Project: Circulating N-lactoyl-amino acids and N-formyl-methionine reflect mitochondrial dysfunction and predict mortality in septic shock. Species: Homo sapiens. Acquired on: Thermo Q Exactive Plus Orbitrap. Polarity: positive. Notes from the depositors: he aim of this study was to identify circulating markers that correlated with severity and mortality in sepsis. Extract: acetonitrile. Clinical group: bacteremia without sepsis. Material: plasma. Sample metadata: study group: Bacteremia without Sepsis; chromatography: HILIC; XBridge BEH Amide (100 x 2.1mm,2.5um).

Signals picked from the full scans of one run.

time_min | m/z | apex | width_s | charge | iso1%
7.17 | 233.150 | 1.7e5 | 6 | - | -
7.17 | 225.124 | 1.1e5 | 8 | - | -
7.19 | 724.723 | 8.8e5 | 15 | 2 | 74
7.19 | 93.065 | 3.2e5 | 26 | - | -
7.19 | 178.059 | 3.1e5 | 32 | 1 | 6
7.19 | 106.050 | 2.8e5 | 18 | - | -
7.19 | 204.135 | 2.8e5 | 9 | - | -
7.19 | 148.061 | 2.4e5 | 40 | - | -
7.19 | 226.116 | 1.8e5 | 12 | - | -
7.19 | 182.081 | 1.2e5 | 17 | - | -
7.19 | 193.010 | 1.0e5 | 14 | - | -
7.19 | 120.011 | 9.7e4 | 27 | - | -
7.19 | 155.043 | 6.6e4 | 44 | - | -
7.19 | 254.976 | 6.3e4 | 57 | - | -
7.19 | 735.713 | 5.1e4 | 17 | 2 | 83
7.19 | 274.911 | 4.1e4 | 63 | - | -
7.19 | 80.523 | 3.5e4 | 12 | - | -
7.21 | 120.066 | 4.8e5 | 15 | 1 | 5
7.21 | 104.071 | 3.5e5 | 74 | - | -
7.21 | 109.060 | 3.0e5 | 17 | - | -
7.21 | 196.010 | 2.2e5 | 14 | - | -
7.21 | 133.061 | 2.1e5 | 17 | - | -
7.21 | 132.102 | 1.6e5 | 27 | - | -
7.21 | 234.918 | 1.3e5 | 64 | - | -
7.21 | 90.055 | 1.2e5 | 50 | - | -
7.21 | 242.090 | 9.2e4 | 12 | - | -
7.21 | 302.135 | 8.4e4 | 12 | - | -
7.21 | 166.086 | 8.2e4 | 22 | - | -
7.21 | 78.046 | 7.0e4 | 21 | - | -
7.21 | 150.059 | 3.4e4 | 20 | - | -
7.21 | 91.049 | 2.8e4 | 14 | - | -
7.23 | 239.002 | 1.1e5 | 61 | - | -
7.23 | 76.039 | 6.7e4 | 23 | - | -
7.26 | 164.921 | 8.0e4 | 62 | - | -
7.26 | 392.982 | 5.0e4 | 70 | - | -
7.26 | 402.098 | 3.4e4 | 63 | - | -
7.26 | 298.138 | 2.8e4 | 9 | - | -
7.30 | 290.171 | 4.1e4 | 8 | - | -
7.32 | 184.074 | 4.4e5 | 19 | - | -
7.32 | 232.141 | 8.6e4 | 9 | - | -
7.32 | 206.055 | 4.1e4 | 21 | - | -
7.38 | 304.162 | 3.8e5 | 8 | 1 | 13
7.38 | 119.082 | 5.1e4 | 68 | - | -
7.38 | 156.072 | 4.0e4 | 29 | - | -
7.38 | 279.155 | 3.3e4 | 10 | - | -
7.41 | 288.167 | 1.3e5 | 9 | - | -
7.45 | 184.108 | 4.5e4 | 14 | - | -
7.47 | 276.156 | 1.0e5 | 12 | - | -
7.47 | 262.140 | 2.9e4 | 12 | - | -
7.49 | 315.095 | 3.5e4 | 34 | - | -
7.51 | 472.985 | 3.2e4 | 57 | - | -
7.56 | 188.116 | 4.2e4 | 6 | - | -
7.56 | 375.224 | 3.5e4 | 5 | - | -
7.56 | 172.108 | 3.0e4 | 10 | - | -
7.58 | 144.928 | 5.3e5 | 49 | - | -
7.58 | 204.148 | 1.8e5 | 10 | - | -
7.58 | 184.920 | 7.0e4 | 66 | - | -
7.58 | 142.939 | 5.5e4 | 64 | - | -
7.58 | 226.988 | 4.5e4 | 64 | - | -
7.58 | 164.074 | 4.0e4 | 16 | - | -
7.58 | 154.061 | 3.9e4 | 13 | - | -
7.58 | 178.009 | 3.4e4 | 56 | - | -
7.58 | 244.166 | 3.3e4 | 13 | - | -
7.58 | 260.161 | 2.8e4 | 17 | - | -
7.60 | 158.129 | 6.3e4 | 12 | - | -
7.60 | 146.926 | 3.7e4 | 64 | - | -
7.60 | 71.060 | 3.1e4 | 18 | - | -
7.62 | 399.145 | 1.0e5 | 20 | - | -
7.62 | 250.892 | 6.6e4 | 64 | - | -
7.64 | 429.023 | 2.9e4 | 53 | - | -
7.71 | 160.902 | 7.6e4 | 58 | - | -
7.71 | 357.123 | 4.4e4 | 16 | - | -
7.71 | 154.061 | 3.9e4 | 7 | - | -
7.71 | 87.046 | 3.7e4 | 10 | - | -
7.71 | 451.005 | 3.0e4 | 57 | - | -
7.71 | 284.889 | 2.9e4 | 39 | - | -
7.77 | 313.121 | 4.5e4 | 9 | - | -
7.77 | 226.905 | 4.4e4 | 56 | - | -
7.80 | 188.140 | 3.1e5 | 9 | - | -
7.80 | 186.912 | 1.0e5 | 53 | - | -
7.80 | 78.956 | 6.2e4 | 70 | - | -
7.80 | 315.066 | 5.3e4 | 22 | - | -
7.80 | 132.077 | 4.8e4 | 13 | - | -
7.80 | 202.886 | 4.3e4 | 38 | - | -
7.80 | 186.996 | 2.9e4 | 63 | - | -
7.88 | 174.124 | 2.0e5 | 17 | - | -
7.90 | 142.948 | 5.1e5 | 39 | - | -
7.90 | 164.930 | 3.7e5 | 43 | - | -
7.90 | 361.020 | 7.2e4 | 41 | - | -
7.90 | 242.908 | 5.4e4 | 35 | - | -
7.90 | 306.659 | 5.2e4 | 8 | - | -
7.90 | 487.951 | 4.0e4 | 36 | - | -
7.90 | 383.965 | 3.8e4 | 43 | - | -
7.93 | 389.973 | 1.6e5 | 73 | - | -
7.93 | 220.926 | 1.4e5 | 31 | - | -
7.93 | 180.904 | 1.2e5 | 44 | - | -
7.93 | 214.032 | 6.9e4 | 73 | - | -
7.93 | 262.907 | 6.9e4 | 23 | - | -
7.93 | 405.947 | 4.3e4 | 40 | - | -
7.93 | 457.021 | 3.7e4 | 89 | - | -
